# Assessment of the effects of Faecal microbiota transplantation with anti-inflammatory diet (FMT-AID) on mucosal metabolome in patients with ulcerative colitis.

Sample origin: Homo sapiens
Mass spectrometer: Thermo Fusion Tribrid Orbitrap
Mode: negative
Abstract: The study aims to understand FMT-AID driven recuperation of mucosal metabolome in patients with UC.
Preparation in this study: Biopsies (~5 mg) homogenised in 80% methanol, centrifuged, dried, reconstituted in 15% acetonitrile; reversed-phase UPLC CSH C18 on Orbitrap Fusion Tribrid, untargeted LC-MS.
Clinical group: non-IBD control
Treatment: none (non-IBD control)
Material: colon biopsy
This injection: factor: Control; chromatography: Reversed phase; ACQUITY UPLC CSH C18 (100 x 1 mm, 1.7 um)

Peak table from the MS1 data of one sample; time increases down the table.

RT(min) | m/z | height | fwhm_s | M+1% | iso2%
0.85 | 500.126 | 5.0e4 | 11 | - | -
0.85 | 319.044 | 4.8e4 | 23 | - | -
0.85 | 382.031 | 4.8e4 | 25 | - | -
0.85 | 336.016 | 4.1e4 | 11 | - | -
0.85 | 172.986 | 3.2e4 | 9 | - | -
0.85 | 276.997 | 3.0e4 | 9 | - | -
0.85 | 518.136 | 2.3e4 | 7 | - | -
0.88 | 241.012 | 9.4e4 | 28 | - | -
0.88 | 391.028 | 8.9e4 | 12 | - | -
0.88 | 508.108 | 7.8e4 | 14 | - | -
0.88 | 601.140 | 7.1e4 | 9 | - | -
0.88 | 194.976 | 6.4e4 | 14 | - | -
0.88 | 469.060 | 6.0e4 | 12 | - | -
0.88 | 178.940 | 6.0e4 | 14 | - | -
0.88 | 253.050 | 5.6e4 | 16 | - | -
0.88 | 245.007 | 5.3e4 | 12 | - | -
0.88 | 451.050 | 5.1e4 | 12 | - | -
0.88 | 158.925 | 5.0e4 | 14 | - | -
0.88 | 539.139 | 4.0e4 | 9 | - | -
0.88 | 358.948 | 4.0e4 | 14 | - | -
0.88 | 298.927 | 3.5e4 | 35 | - | -
0.88 | 100.004 | 3.0e4 | 39 | - | -
0.88 | 365.040 | 2.9e4 | 9 | - | -
0.88 | 463.026 | 2.6e4 | 7 | - | -
0.88 | 176.962 | 2.4e4 | 9 | - | -
0.88 | 330.879 | 1.5e4 | 7 | - | -
0.90 | 294.928 | 1.2e5 | 12 | - | -
0.90 | 159.965 | 1.1e5 | 12 | - | -
0.90 | 366.027 | 9.6e4 | 19 | - | -
0.90 | 196.029 | 8.6e4 | 21 | - | -
0.90 | 510.859 | 7.9e4 | 9 | - | -
0.90 | 343.020 | 7.9e4 | 16 | - | -
0.90 | 602.030 | 7.4e4 | 9 | - | -
0.90 | 96.971 | 7.4e4 | 12 | - | -
0.90 | 496.003 | 6.9e4 | 12 | - | -
0.90 | 268.983 | 6.8e4 | 16 | - | -
0.90 | 197.895 | 6.8e4 | 12 | - | -
0.90 | 180.900 | 6.7e4 | 14 | - | -
0.90 | 488.878 | 5.9e4 | 7 | - | -
0.90 | 167.837 | 5.4e4 | 21 | - | -
0.90 | 386.974 | 5.4e4 | 11 | - | -
0.90 | 574.936 | 5.3e4 | 11 | - | -
0.90 | 132.923 | 4.4e4 | 19 | - | -
0.90 | 202.072 | 3.9e4 | 11 | - | -
0.90 | 484.987 | 3.7e4 | 9 | - | -
0.90 | 110.976 | 3.6e4 | 11 | - | -
0.90 | 197.981 | 3.3e4 | 11 | - | -
0.90 | 330.871 | 3.1e4 | 18 | - | -
0.90 | 443.812 | 3.0e4 | 11 | - | -
0.90 | 417.021 | 2.9e4 | 12 | - | -
0.90 | 526.824 | 2.6e4 | 7 | - | -
0.90 | 306.939 | 2.6e4 | 11 | - | -
0.90 | 258.976 | 2.5e4 | 18 | - | -
0.90 | 431.036 | 2.4e4 | 12 | - | -
0.90 | 116.921 | 2.3e4 | 11 | - | -
0.90 | 541.789 | 2.3e4 | 7 | - | -
0.90 | 492.932 | 2.1e4 | 7 | - | -
0.90 | 168.991 | 2.1e4 | 33 | - | -
0.90 | 617.030 | 2.0e4 | 7 | - | -
0.90 | 436.966 | 1.9e4 | 9 | - | -
0.90 | 198.893 | 1.7e4 | 9 | - | -
0.93 | 160.941 | 1.2e5 | 16 | - | -
0.93 | 122.976 | 1.0e5 | 12 | - | -
0.93 | 252.989 | 9.4e4 | 25 | - | -
0.93 | 208.962 | 8.8e4 | 18 | - | -
0.93 | 381.812 | 8.7e4 | 12 | - | -
0.93 | 552.954 | 8.4e4 | 9 | - | -
0.93 | 476.958 | 6.6e4 | 16 | - | -
0.93 | 341.005 | 6.6e4 | 25 | - | -
0.93 | 424.966 | 6.4e4 | 12 | - | -
0.93 | 252.905 | 5.5e4 | 14 | - | -
0.93 | 102.020 | 4.6e4 | 9 | - | -
0.93 | 292.914 | 4.2e4 | 11 | - | -
0.93 | 208.953 | 3.3e4 | 7 | - | -
0.93 | 428.847 | 3.3e4 | 9 | - | -
0.93 | 486.042 | 3.3e4 | 9 | - | -
0.93 | 194.954 | 3.2e4 | 7 | - | -
0.93 | 140.986 | 3.0e4 | 30 | - | -
0.93 | 429.021 | 2.8e4 | 16 | - | -
0.93 | 329.005 | 2.8e4 | 11 | - | -
0.93 | 514.914 | 2.7e4 | 9 | - | -
0.93 | 396.888 | 2.5e4 | 16 | - | -
0.93 | 196.933 | 2.5e4 | 16 | - | -
0.93 | 306.998 | 2.4e4 | 9 | - | -
0.93 | 557.009 | 2.4e4 | 7 | - | -
0.93 | 101.934 | 2.4e4 | 9 | - | -
0.93 | 371.015 | 2.3e4 | 16 | - | -
0.93 | 124.991 | 2.2e4 | 21 | - | -
0.93 | 500.058 | 2.2e4 | 14 | - | -
0.93 | 388.056 | 2.0e4 | 7 | - | -
0.93 | 428.057 | 2.0e4 | 12 | - | -
0.93 | 567.124 | 1.9e4 | 9 | - | -
0.93 | 138.980 | 1.8e4 | 26 | - | -
0.93 | 249.979 | 1.8e4 | 7 | - | -
0.93 | 254.902 | 1.7e4 | 34 | - | -
0.93 | 366.960 | 1.7e4 | 7 | - | -
0.93 | 505.073 | 1.6e4 | 9 | - | -
0.96 | 294.999 | 1.1e5 | 25 | - | -
0.96 | 132.900 | 1.1e5 | 14 | - | -
0.96 | 297.015 | 8.9e4 | 37 | - | -
0.96 | 399.010 | 6.8e4 | 19 | - | -
0.96 | 319.812 | 6.0e4 | 12 | - | -
0.96 | 489.042 | 5.7e4 | 14 | - | -
0.96 | 250.973 | 5.6e4 | 26 | - | -
0.96 | 169.834 | 3.7e4 | 21 | - | -
0.96 | 560.079 | 3.7e4 | 18 | - | -
0.96 | 280.984 | 3.2e4 | 19 | - | -
0.96 | 383.809 | 3.0e4 | 11 | - | -
0.96 | 416.937 | 3.0e4 | 21 | - | -
0.96 | 243.028 | 2.7e4 | 30 | - | -
0.96 | 298.911 | 2.4e4 | 23 | - | -
0.96 | 549.063 | 2.4e4 | 9 | - | -
0.96 | 138.890 | 2.0e4 | 11 | - | -
0.96 | 398.017 | 1.7e4 | 26 | - | -
0.99 | 155.866 | 1.0e5 | 18 | - | -
0.99 | 252.973 | 8.6e4 | 5 | - | -
0.99 | 96.971 | 7.8e4 | 18 | - | -
0.99 | 358.055 | 7.3e4 | 5 | - | -
0.99 | 116.951 | 6.4e4 | 25 | - | -
0.99 | 290.088 | 6.0e4 | 18 | - | -
0.99 | 267.012 | 5.3e4 | 11 | - | -
0.99 | 326.065 | 5.0e4 | 16 | - | -
0.99 | 321.809 | 3.5e4 | 23 | - | -
0.99 | 136.893 | 3.2e4 | 19 | - | -
0.99 | 326.980 | 2.8e4 | 19 | - | -
0.99 | 608.151 | 2.3e4 | 28 | 61 | -
0.99 | 143.970 | 2.2e4 | 9 | - | -
0.99 | 80.976 | 2.1e4 | 14 | - | -
0.99 | 118.948 | 2.0e4 | 21 | - | -
0.99 | 145.924 | 1.7e4 | 9 | - | -
0.99 | 199.007 | 1.6e4 | 18 | - | -
0.99 | 154.869 | 1.6e4 | 37 | - | -
1.02 | 71.014 | 6.8e4 | 12 | - | -
1.02 | 159.030 | 6.4e4 | 7 | - | -
1.02 | 257.879 | 4.6e4 | 11 | - | -
1.02 | 232.940 | 3.3e4 | 7 | - | -
1.02 | 261.805 | 3.3e4 | 35 | - | -
1.02 | 363.034 | 3.1e4 | 9 | - | -
1.02 | 259.876 | 3.0e4 | 7 | - | -
1.02 | 221.903 | 2.9e4 | 14 | - | -
1.02 | 247.094 | 2.6e4 | 19 | - | -
1.02 | 174.840 | 2.2e4 | 30 | - | -
1.02 | 389.954 | 2.0e4 | 11 | - | -
1.02 | 208.867 | 2.0e4 | 26 | - | -
1.02 | 80.976 | 1.8e4 | 12 | - | -
1.02 | 328.062 | 1.6e4 | 12 | - | -
1.05 | 174.041 | 1.2e5 | 7 | - | -
1.05 | 337.078 | 1.0e5 | 5 | - | -
1.05 | 332.110 | 1.0e5 | 7 | - | -
1.05 | 448.087 | 8.6e4 | 28 | - | -
1.05 | 386.086 | 8.4e4 | 7 | - | -
1.05 | 116.035 | 8.1e4 | 16 | - | -
1.05 | 346.056 | 7.8e4 | 7 | - | -
1.05 | 217.083 | 6.8e4 | 12 | - | -
1.05 | 304.115 | 6.4e4 | 9 | - | -
1.05 | 133.031 | 4.2e4 | 9 | - | -
1.05 | 456.067 | 3.7e4 | 9 | - | -
1.05 | 358.091 | 3.1e4 | 11 | - | -
1.05 | 388.083 | 2.8e4 | 21 | - | -
1.05 | 133.018 | 2.4e4 | 12 | - | -
1.05 | 237.003 | 2.0e4 | 11 | - | -
1.05 | 343.054 | 2.0e4 | 11 | - | -
1.05 | 201.017 | 1.8e4 | 23 | - | -
1.05 | 421.075 | 1.8e4 | 19 | - | -
1.05 | 160.025 | 1.4e4 | 18 | - | -
1.08 | 125.001 | 1.2e5 | 19 | - | -
1.08 | 160.842 | 1.1e5 | 11 | - | -
1.08 | 196.811 | 9.2e4 | 19 | - | -
1.08 | 359.049 | 6.6e4 | 11 | - | -
1.08 | 288.120 | 5.9e4 | 5 | - | -
1.08 | 211.001 | 4.1e4 | 19 | - | -
1.08 | 310.097 | 4.0e4 | 7 | - | -
1.08 | 360.071 | 2.5e4 | 11 | - | -
1.08 | 78.919 | 1.9e4 | 23 | - | -
1.11 | 287.958 | 3.4e4 | 11 | - | -
1.14 | 155.866 | 1.1e5 | 27 | - | -
1.14 | 259.808 | 1.1e5 | 42 | - | -
1.14 | 156.925 | 1.0e5 | 44 | - | -
1.14 | 611.145 | 6.3e4 | 9 | - | -
1.14 | 378.982 | 6.3e4 | 46 | - | -
1.14 | 316.981 | 5.2e4 | 46 | - | -
1.14 | 241.816 | 4.4e4 | 25 | - | -
1.14 | 318.960 | 3.0e4 | 32 | - | -
1.14 | 168.007 | 2.9e4 | 25 | - | -
1.14 | 256.960 | 2.4e4 | 21 | - | -
1.14 | 206.870 | 2.3e4 | 34 | - | -
1.14 | 200.933 | 2.3e4 | 30 | - | -
1.14 | 172.842 | 1.8e4 | 34 | - | -
1.14 | 162.842 | 1.3e4 | 12 | - | -
1.14 | 237.989 | 1.2e4 | 18 | - | -
1.17 | 221.835 | 8.0e4 | 37 | - | -
1.17 | 223.832 | 5.0e4 | 34 | - | -
1.17 | 243.813 | 4.7e4 | 23 | - | -
1.17 | 268.870 | 3.4e4 | 41 | - | -
1.17 | 157.863 | 3.2e4 | 62 | - | -
1.17 | 151.029 | 2.8e4 | 7 | - | -
1.17 | 211.049 | 2.6e4 | 7 | - | -
1.17 | 345.964 | 2.4e4 | 19 | - | -
1.17 | 368.962 | 1.7e4 | 7 | - | -
1.17 | 283.835 | 1.7e4 | 25 | - | -
1.17 | 136.918 | 1.6e4 | 34 | - | -
1.17 | 349.055 | 1.5e4 | 7 | - | -
1.17 | 161.026 | 1.2e4 | 14 | - | -
1.20 | 152.023 | 5.9e4 | 11 | - | -
1.20 | 270.985 | 4.2e4 | 11 | - | -
1.20 | 250.952 | 3.3e4 | 11 | - | -
1.20 | 189.000 | 2.8e4 | 9 | - | -
1.20 | 248.994 | 2.4e4 | 9 | - | -
1.20 | 297.919 | 2.1e4 | 26 | - | -
1.20 | 108.020 | 1.5e4 | 9 | - | -
1.20 | 126.020 | 1.4e4 | 405 | - | -
1.20 | 222.842 | 1.2e4 | 16 | - | -
1.23 | 151.022 | 2.9e4 | 9 | - | -
1.23 | 80.917 | 1.9e4 | 33 | - | -
1.23 | 241.058 | 1.7e4 | 9 | - | -
1.23 | 260.925 | 1.3e4 | 23 | - | -
1.23 | 88.012 | 1.1e4 | 323 | - | -
1.23 | 188.950 | 1.0e4 | 19 | - | -
1.23 | 182.022 | 9.8e3 | 12 | - | -
1.26 | 243.968 | 3.6e4 | 21 | - | -
1.26 | 217.883 | 2.8e4 | 19 | - | -
1.26 | 151.030 | 2.1e4 | 9 | - | -
1.26 | 115.021 | 2.0e4 | 28 | - | -
1.26 | 197.777 | 1.6e4 | 9 | - | -
1.26 | 242.044 | 1.6e4 | 35 | - | -
1.26 | 210.951 | 1.6e4 | 28 | - | -
1.26 | 159.860 | 1.5e4 | 12 | - | -
1.26 | 298.963 | 1.3e4 | 25 | - | -
1.26 | 195.780 | 1.3e4 | 7 | - | -
1.29 | 89.026 | 8.5e4 | 18 | - | -
1.29 | 325.044 | 7.0e4 | 21 | - | -
1.29 | 208.954 | 4.9e4 | 18 | - | -
1.29 | 435.090 | 4.4e4 | 19 | - | -
1.29 | 443.071 | 3.6e4 | 21 | - | -
1.29 | 280.036 | 2.2e4 | 18 | - | -
1.29 | 197.814 | 2.1e4 | 21 | - | -
1.29 | 279.047 | 2.0e4 | 16 | - | -
1.29 | 195.816 | 1.8e4 | 12 | - | -
1.29 | 443.108 | 1.8e4 | 19 | - | -
1.29 | 396.072 | 1.7e4 | 16 | - | -
1.29 | 225.915 | 1.6e4 | 25 | - | -
1.29 | 212.887 | 1.5e4 | 41 | - | -
1.29 | 366.058 | 1.3e4 | 11 | - | -
1.29 | 88.801 | 1.3e4 | 23 | - | -
1.29 | 218.896 | 1.1e4 | 21 | - | -
1.32 | 275.890 | 3.1e4 | 28 | - | -
1.32 | 400.995 | 1.3e4 | 12 | - | -
1.32 | 88.932 | 1.2e4 | 27 | - | -
1.32 | 397.066 | 1.1e4 | 14 | - | -
1.32 | 277.887 | 1.1e4 | 23 | - | -
1.32 | 214.884 | 1.1e4 | 28 | - | -
1.34 | 278.986 | 1.2e4 | 7 | - | -
1.34 | 449.090 | 1.0e4 | 12 | - | -
1.37 | 439.016 | 6.4e4 | 16 | - | -
1.37 | 377.084 | 3.2e4 | 12 | - | -
1.37 | 453.100 | 2.8e4 | 18 | - | -
1.37 | 274.887 | 2.3e4 | 30 | - | -
1.37 | 337.890 | 1.6e4 | 19 | - | -
1.37 | 310.979 | 1.1e4 | 19 | - | -
1.37 | 200.056 | 1.0e4 | 35 | - | -
1.37 | 132.868 | 9.1e3 | 9 | - | -
1.40 | 216.919 | 7.0e4 | 34 | - | -
1.40 | 198.918 | 6.1e4 | 44 | - | -
1.40 | 96.971 | 3.8e4 | 12 | - | -
1.40 | 336.888 | 3.2e4 | 18 | - | -
1.40 | 216.899 | 3.1e4 | 50 | - | -
1.40 | 434.864 | 1.8e4 | 23 | - | -
1.40 | 428.847 | 1.7e4 | 9 | - | -
1.40 | 279.049 | 1.6e4 | 20 | - | -
1.40 | 118.998 | 1.4e4 | 121 | - | -
1.40 | 443.812 | 1.4e4 | 11 | - | -
1.40 | 172.986 | 1.3e4 | 18 | - | -
1.40 | 383.809 | 1.2e4 | 7 | - | -
1.40 | 286.843 | 1.1e4 | 9 | - | -
1.40 | 294.928 | 1.1e4 | 7 | - | -
1.40 | 412.873 | 1.1e4 | 7 | - | -
1.40 | 202.996 | 9.1e3 | 11 | - | -
1.43 | 314.896 | 4.4e4 | 27 | - | -
1.43 | 460.998 | 2.9e4 | 18 | - | -
1.43 | 231.863 | 2.7e4 | 21 | - | -
1.43 | 152.986 | 2.1e4 | 30 | - | -
1.43 | 161.914 | 1.5e4 | 19 | - | -
1.43 | 574.936 | 1.2e4 | 7 | - | -
1.43 | 292.914 | 1.0e4 | 9 | - | -
1.43 | 296.895 | 8.2e3 | 9 | - | -
1.46 | 164.957 | 7.5e4 | 18 | - | -
1.46 | 503.092 | 6.0e4 | 19 | 20 | -
1.46 | 166.018 | 4.0e4 | 39 | - | -
1.46 | 154.975 | 3.3e4 | 197 | - | -
1.46 | 398.998 | 3.0e4 | 18 | - | -
1.46 | 241.892 | 2.4e4 | 20 | - | -
1.46 | 278.899 | 2.1e4 | 28 | - | -
1.46 | 181.947 | 2.0e4 | 30 | - | -
1.46 | 279.030 | 1.6e4 | 23 | - | -
1.46 | 613.141 | 1.3e4 | 25 | - | -
1.46 | 429.927 | 1.1e4 | 14 | - | -
1.46 | 283.040 | 1.1e4 | 16 | - | -
1.46 | 336.879 | 9.4e3 | 16 | - | -
1.46 | 278.125 | 8.4e3 | 9 | - | -
1.49 | 420.022 | 9.8e4 | 12 | - | -
1.49 | 360.998 | 6.7e4 | 20 | - | -
1.49 | 89.026 | 6.3e4 | 12 | - | -
1.49 | 239.913 | 2.9e4 | 23 | - | -
1.49 | 270.954 | 2.1e4 | 23 | - | -
1.49 | 226.928 | 1.9e4 | 21 | - | -
1.49 | 259.031 | 1.5e4 | 14 | - | -
1.49 | 566.115 | 1.4e4 | 9 | - | -
1.49 | 311.050 | 1.2e4 | 16 | - | -
1.49 | 342.988 | 1.2e4 | 16 | - | -
1.49 | 331.079 | 1.1e4 | 9 | - | -
1.49 | 257.007 | 1.1e4 | 16 | - | -
1.49 | 279.051 | 9.1e3 | 9 | - | -
1.49 | 444.033 | 9.1e3 | 9 | - | -
1.49 | 377.956 | 8.7e3 | 25 | - | -
1.52 | 146.983 | 1.2e5 | 30 | - | -
1.52 | 208.983 | 9.8e4 | 21 | - | -
1.52 | 201.038 | 5.0e4 | 7 | - | -
1.52 | 208.974 | 3.3e4 | 14 | - | -
1.52 | 231.968 | 3.1e4 | 9 | - | -
1.52 | 306.077 | 1.9e4 | 23 | - | -
1.52 | 319.078 | 1.4e4 | 23 | - | -
1.52 | 278.890 | 1.2e4 | 23 | - | -
1.52 | 301.021 | 1.0e4 | 9 | - | -
1.52 | 378.972 | 9.5e3 | 11 | - | -
1.52 | 273.966 | 7.3e3 | 12 | - | -
1.55 | 157.012 | 9.1e4 | 12 | - | -
1.55 | 148.980 | 4.3e4 | 28 | - | -
1.55 | 218.982 | 4.2e4 | 12 | - | -
1.55 | 223.918 | 4.1e4 | 28 | - | -
1.55 | 233.947 | 3.8e4 | 12 | - | -
1.55 | 261.073 | 2.1e4 | 14 | - | -
1.55 | 114.020 | 1.5e4 | 37 | - | -
1.55 | 261.055 | 1.2e4 | 11 | - | -
1.55 | 249.866 | 1.1e4 | 7 | - | -
1.55 | 232.000 | 8.2e3 | 28 | - | -
1.58 | 202.036 | 3.4e4 | 20 | - | -
1.58 | 327.010 | 2.0e4 | 18 | - | -
1.58 | 380.004 | 1.6e4 | 20 | - | -
1.58 | 420.012 | 1.5e4 | 21 | - | -
1.58 | 179.842 | 1.0e4 | 7 | - | -
1.58 | 254.990 | 8.9e3 | 20 | - | -
1.58 | 245.810 | 8.5e3 | 11 | - | -
1.61 | 346.056 | 8.9e4 | 18 | 11 | -
1.61 | 300.026 | 2.0e4 | 16 | - | -
1.61 | 378.096 | 1.5e4 | 28 | - | -
1.61 | 195.816 | 1.5e4 | 30 | - | -
1.61 | 195.806 | 1.4e4 | 9 | - | -
1.61 | 339.992 | 1.1e4 | 34 | - | -
1.61 | 246.047 | 1.0e4 | 12 | - | -
1.61 | 608.151 | 1.0e4 | 11 | - | -
1.61 | 326.980 | 9.1e3 | 20 | - | -
1.61 | 307.947 | 8.0e3 | 14 | - | -
1.61 | 248.078 | 7.9e3 | 18 | - | -
1.61 | 173.009 | 7.7e3 | 20 | - | -
1.64 | 266.989 | 1.6e4 | 16 | - | -
1.64 | 215.104 | 1.0e4 | 20 | - | -
1.64 | 398.017 | 8.9e3 | 20 | - | -
1.64 | 286.980 | 7.9e3 | 14 | - | -
1.64 | 196.062 | 7.5e3 | 11 | - | -
1.64 | 274.878 | 7.0e3 | 20 | - | -
1.67 | 180.067 | 7.5e4 | 14 | - | -
1.67 | 217.083 | 5.0e4 | 12 | - | -
1.67 | 248.054 | 3.9e4 | 11 | - | -
1.67 | 238.025 | 3.8e4 | 12 | - | -
1.67 | 335.050 | 3.0e4 | 9 | - | -
1.67 | 138.933 | 2.3e4 | 16 | - | -
1.67 | 222.830 | 1.9e4 | 36 | - | -
1.67 | 342.905 | 1.5e4 | 7 | - | -
1.67 | 202.998 | 1.3e4 | 7 | - | -
1.67 | 201.006 | 1.3e4 | 16 | - | -
1.67 | 358.008 | 1.3e4 | 16 | - | -
1.67 | 340.908 | 1.2e4 | 9 | - | -
1.67 | 367.030 | 1.2e4 | 11 | - | -
1.67 | 240.023 | 1.2e4 | 9 | - | -
1.67 | 166.013 | 1.1e4 | 7 | - | -
1.67 | 156.030 | 1.1e4 | 21 | - | -
1.67 | 116.951 | 1.0e4 | 14 | - | -
1.67 | 287.890 | 9.7e3 | 9 | - | -
1.67 | 323.867 | 8.8e3 | 9 | - | -
1.67 | 184.019 | 8.7e3 | 9 | - | -
1.70 | 264.989 | 5.0e4 | 12 | - | -
1.70 | 256.960 | 4.1e4 | 16 | - | -
1.70 | 266.947 | 3.7e4 | 12 | - | -
1.70 | 119.947 | 2.6e4 | 36 | - | -
1.70 | 195.818 | 2.2e4 | 16 | - | -
1.70 | 286.971 | 1.9e4 | 18 | - | -
1.70 | 226.977 | 1.4e4 | 7 | - | -
1.70 | 280.984 | 1.3e4 | 16 | - | -
1.70 | 221.903 | 9.1e3 | 27 | - | -
1.70 | 302.011 | 8.7e3 | 43 | - | -
1.70 | 318.951 | 8.7e3 | 12 | - | -
1.73 | 224.980 | 4.1e4 | 12 | - | -
1.73 | 197.803 | 3.4e4 | 23 | - | -
1.73 | 195.806 | 2.7e4 | 14 | - | -
1.73 | 187.874 | 2.0e4 | 30 | - | -
1.73 | 199.800 | 1.5e4 | 25 | - | -
1.73 | 441.681 | 1.5e4 | 18 | - | -
1.73 | 258.957 | 1.3e4 | 14 | - | -
1.73 | 137.035 | 1.1e4 | 37 | - | -
1.73 | 219.863 | 1.0e4 | 21 | - | -
